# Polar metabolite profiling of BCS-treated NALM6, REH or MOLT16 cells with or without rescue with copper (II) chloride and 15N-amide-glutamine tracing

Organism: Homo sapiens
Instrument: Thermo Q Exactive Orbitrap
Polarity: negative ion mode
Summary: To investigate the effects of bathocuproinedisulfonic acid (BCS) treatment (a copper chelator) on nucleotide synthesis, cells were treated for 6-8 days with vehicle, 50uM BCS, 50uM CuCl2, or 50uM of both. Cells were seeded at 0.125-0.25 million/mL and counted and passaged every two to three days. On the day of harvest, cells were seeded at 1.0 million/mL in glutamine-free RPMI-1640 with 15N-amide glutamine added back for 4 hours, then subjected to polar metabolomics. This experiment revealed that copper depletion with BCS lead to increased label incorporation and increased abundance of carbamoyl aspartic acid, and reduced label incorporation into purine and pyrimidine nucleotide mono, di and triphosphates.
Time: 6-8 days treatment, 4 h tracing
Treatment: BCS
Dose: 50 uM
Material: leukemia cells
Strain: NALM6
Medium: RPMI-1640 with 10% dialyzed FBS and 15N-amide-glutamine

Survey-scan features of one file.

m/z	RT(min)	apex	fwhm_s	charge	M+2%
152.037	10.69	1.2e5	15	-	-
257.982	10.71	1.2e6	3	1	24
78.959	10.71	5.0e5	6	-	-
135.058	10.71	2.3e5	6	-	-
276.073	10.71	2.2e5	4	-	-
175.018	10.71	2.0e5	9	-	-
319.078	10.71	1.6e5	3	-	-
229.977	10.71	1.6e5	9	-	-
172.959	10.71	1.5e5	31	-	-
185.988	10.71	1.5e5	31	-	-
146.060	10.71	1.4e5	12	-	-
350.976	10.71	1.4e5	6	-	-
337.090	10.71	1.4e5	24	-	-
276.988	10.71	1.3e5	41	-	-
309.047	10.71	1.2e5	16	-	-
175.088	10.71	1.2e5	9	-	-
108.005	10.71	1.1e5	6	-	-
578.960	10.74	1.0e6	25	1	-
293.052	10.74	2.4e5	15	-	-
116.985	10.74	2.2e5	28	-	-
593.190	10.74	2.0e5	12	1	-
194.998	10.74	1.7e5	10	-	-
394.032	10.76	8.9e5	13	-	-
376.021	10.76	8.7e5	12	-	-
350.042	10.76	2.3e5	12	-	-
349.023	10.76	1.5e6	16	-	-
351.038	10.76	9.4e5	12	1	-
333.028	10.76	8.3e5	12	1	-
71.014	10.76	4.8e5	28	-	-
369.032	10.76	4.7e5	12	-	-
112.989	10.76	2.4e5	4	-	-
453.090	10.76	2.3e5	26	-	-
385.027	10.76	2.2e5	12	-	-
360.026	10.76	1.9e5	14	-	-
203.002	10.76	1.7e5	10	-	-
379.069	10.76	1.2e5	7	-	-
131.017	10.76	1.2e5	12	-	-
161.047	10.79	8.6e5	13	-	-
332.031	10.79	2.1e5	10	-	-
125.026	10.79	1.8e5	16	-	-
